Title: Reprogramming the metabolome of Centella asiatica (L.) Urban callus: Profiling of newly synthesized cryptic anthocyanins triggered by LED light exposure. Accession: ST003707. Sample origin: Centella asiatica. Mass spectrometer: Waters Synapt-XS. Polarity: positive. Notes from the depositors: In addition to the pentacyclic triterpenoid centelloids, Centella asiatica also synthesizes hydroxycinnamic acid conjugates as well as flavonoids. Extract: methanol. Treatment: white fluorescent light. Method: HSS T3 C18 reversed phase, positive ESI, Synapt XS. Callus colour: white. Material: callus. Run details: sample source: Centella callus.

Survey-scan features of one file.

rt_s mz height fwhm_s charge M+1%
662 601.335 4.1e2 3 1 45
662 389.197 3.0e2 1 - -
662 455.149 2.3e2 3 - -
662 527.200 3.0e2 1 - -
663 224.150 3.4e2 10 - -
663 187.145 2.1e2 2 - -
663 389.193 2.3e2 2 - -
664 419.205 4.1e2 2 - -
664 187.143 2.3e2 2 - -
664 545.223 2.2e2 1 - -
665 336.034 4.5e2 3 - -
665 338.025 3.2e2 2 - -
665 625.338 3.0e2 3 1 44
665 495.173 5.9e2 3 - -
665 625.356 3.3e2 1 - -
665 896.430 3.0e2 2 1 30
665 896.406 2.5e2 3 1 41
666 895.421 5.8e2 3 - -
666 171.165 3.4e2 12 - -
667 625.324 2.2e2 3 - -
667 631.259 2.9e2 3 1 38
667 187.141 2.1e2 2 - -
668 645.312 2.2e2 3 1 53
668 837.402 3.6e2 4 1 55
668 227.111 2.2e2 2 - -
669 224.146 2.8e2 2 - -
669 838.396 2.2e2 3 1 70
669 867.426 2.1e2 2 - -
669 601.340 2.1e2 3 1 40
669 354.312 3.0e2 3 - -
669 535.151 2.2e2 2 - -
669 645.320 2.1e2 1 - -
670 586.362 2.6e2 2 1 29
670 539.358 2.5e2 2 - -
670 599.317 2.2e2 6 - -
670 597.307 2.1e2 4 - -
670 419.135 5.8e2 3 - -
670 597.284 3.1e2 3 - -
670 401.197 2.5e2 3 1 36
670 616.239 2.2e2 1 - -
670 615.303 6.3e2 3 1 31
671 585.289 4.2e2 2 - -
671 420.227 2.9e2 2 - -
672 611.349 5.2e2 4 1 34
672 899.373 2.4e2 3 1 46
672 354.317 2.5e2 3 - -
672 194.135 2.5e2 6 - -
672 187.144 2.4e2 15 - -
673 611.370 3.6e2 2 1 35
673 601.328 4.8e2 3 1 33
673 293.163 2.4e2 3 - -
673 575.324 4.3e2 3 - -
673 561.342 2.8e2 3 - -
673 610.358 5.1e2 3 - -
673 579.355 4.2e2 2 1 31
673 345.255 3.3e2 1 1 24
674 576.346 2.4e2 2 - -
674 327.247 2.6e2 4 - -
674 405.119 5.1e2 3 1 21
674 401.198 4.5e2 3 - -
675 667.426 7.9e2 7 - -
675 481.155 3.6e2 3 1 41
675 668.439 3.3e2 6 - -
675 224.150 3.2e2 6 - -
675 689.410 2.5e2 6 - -
675 481.162 4.0e2 2 1 38
675 668.420 2.6e2 5 - -
676 224.147 2.4e2 2 - -
676 354.311 2.8e2 2 - -
676 689.425 2.5e2 3 - -
677 865.421 4.0e2 3 - -
677 354.319 2.9e2 5 - -
677 466.281 3.2e2 3 - -
677 224.151 2.4e2 4 - -
677 444.302 6.1e2 2 1 23
677 466.289 3.2e2 2 - -
677 865.389 2.9e2 3 - -
678 171.165 3.3e2 13 - -
678 1062.504 2.3e2 5 - -
679 249.137 3.6e2 3 - -
679 835.429 2.1e2 2 - -
679 835.382 4.2e2 3 - -
679 419.216 3.9e2 2 - -
679 354.313 2.8e2 1 - -
679 358.208 3.2e2 2 - -
679 835.403 5.0e2 3 - -
679 419.202 4.4e2 3 - -
680 1061.488 3.0e2 5 - -
680 1062.519 2.1e2 3 - -
680 667.439 3.2e2 1 - -
681 1061.517 3.2e2 3 - -
682 280.123 2.8e2 13 - -
682 224.153 2.3e2 3 - -
683 354.315 3.4e2 1 - -
683 561.343 3.4e2 3 1 48
683 461.826 2.4e2 2 2 37
683 596.391 3.1e2 2 - -
684 601.337 5.5e2 3 1 43
684 354.322 2.6e2 2 - -
684 579.357 2.7e2 3 1 36
